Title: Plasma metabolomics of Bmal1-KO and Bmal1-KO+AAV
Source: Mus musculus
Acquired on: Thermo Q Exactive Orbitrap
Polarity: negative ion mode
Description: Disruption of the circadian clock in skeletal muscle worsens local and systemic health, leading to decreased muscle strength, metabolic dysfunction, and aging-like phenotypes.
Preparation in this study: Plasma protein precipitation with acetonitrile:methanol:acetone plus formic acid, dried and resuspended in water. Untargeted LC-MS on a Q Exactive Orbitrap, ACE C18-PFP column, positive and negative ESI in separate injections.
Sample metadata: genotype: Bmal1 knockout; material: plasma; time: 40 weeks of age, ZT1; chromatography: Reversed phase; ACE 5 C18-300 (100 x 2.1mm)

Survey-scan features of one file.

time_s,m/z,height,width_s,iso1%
454,230.997,1.6e7,3,9
454,252.978,1.7e6,3,9
455,112.985,6.1e6,396,-
457,151.040,9.7e5,3,9
457,181.050,2.8e7,2,10
457,249.038,2.8e6,2,12
457,385.090,1.0e6,2,19
458,261.007,1.0e7,2,10
458,282.989,1.2e6,2,10
458,246.991,1.2e6,3,9
461,174.956,1.2e6,86,-
462,230.997,1.4e6,3,9
464,254.013,2.4e6,2,12
464,131.071,4.3e6,3,6
465,222.077,4.5e6,2,13
465,188.093,1.1e7,2,8
465,274.089,5.1e6,4,16
465,248.096,1.5e6,2,11
465,261.007,3.4e6,2,11
465,286.002,3.0e6,2,12
465,435.191,3.0e6,3,33
465,293.124,1.4e6,3,12
465,413.210,6.7e6,2,30
465,205.095,1.5e6,2,-
466,206.101,1.2e8,2,15
466,410.191,1.5e7,2,30
466,432.173,6.4e6,3,28
466,116.050,1.8e6,2,-
466,203.083,1.4e8,3,12
466,407.172,9.4e6,2,24
466,429.154,3.9e6,3,25
466,230.103,2.3e6,2,10
466,271.070,6.2e6,4,14
466,229.155,1.0e6,2,11
467,231.992,2.8e6,2,9
467,371.098,1.2e6,2,-
467,227.997,1.6e6,2,9
469,269.066,2.9e6,3,13
470,188.035,1.1e6,3,11
474,169.014,4.1e6,3,8
474,293.114,3.4e6,2,15
476,252.087,1.1e6,2,13
477,258.991,1.1e6,3,10
478,131.071,1.0e7,3,7
478,199.059,1.4e6,3,8
481,159.066,3.4e6,3,7
481,336.072,3.0e6,3,17
483,319.139,1.3e6,2,16
484,206.046,1.6e6,2,-
485,275.023,1.2e6,3,13
486,308.098,1.3e6,2,13
486,178.051,5.6e7,3,11
486,246.038,4.7e6,3,11
486,379.091,1.5e6,2,20
486,134.061,1.1e6,2,9
488,222.026,2.7e6,3,7
489,170.082,1.0e6,3,9
489,131.071,5.2e6,3,6
490,239.997,1.2e6,4,-
491,245.012,7.5e6,3,10
492,308.077,2.3e6,2,15
493,172.098,2.6e6,2,8
493,242.996,1.1e6,3,10
494,279.989,4.7e6,4,-
494,160.842,3.3e6,1,-
494,162.839,3.0e6,1,3
494,446.993,4.0e6,3,19
494,214.007,1.2e6,3,11
494,470.069,1.4e6,2,20
494,79.956,1.3e6,3,-
494,212.002,1.5e8,3,9
494,425.011,1.2e6,2,21
495,259.072,1.2e6,3,14
495,338.088,8.4e6,2,16
495,215.082,2.5e6,2,14
495,218.101,1.9e6,2,15
495,258.991,8.7e6,2,10
498,273.007,5.2e6,3,12
499,242.013,6.1e6,3,10
499,201.113,7.6e6,2,11
500,178.051,1.3e6,3,-
500,165.019,2.7e6,3,9
504,240.085,2.1e6,3,10
504,172.098,2.1e7,3,9
506,192.066,2.3e7,3,11
506,260.054,2.6e6,3,13
507,204.070,3.0e6,3,9
509,184.098,1.3e6,3,10
509,216.030,1.2e6,3,12
510,202.108,2.2e6,3,10
510,495.119,1.1e6,3,24
511,289.038,1.2e6,3,12
511,163.040,1.4e6,9,10
512,171.066,1.3e6,3,9
513,203.002,1.6e6,4,8
513,172.098,1.7e6,3,9
513,204.070,1.1e6,3,9
516,202.108,3.3e6,2,9
516,190.051,2.9e6,3,11
520,172.098,1.0e7,3,9
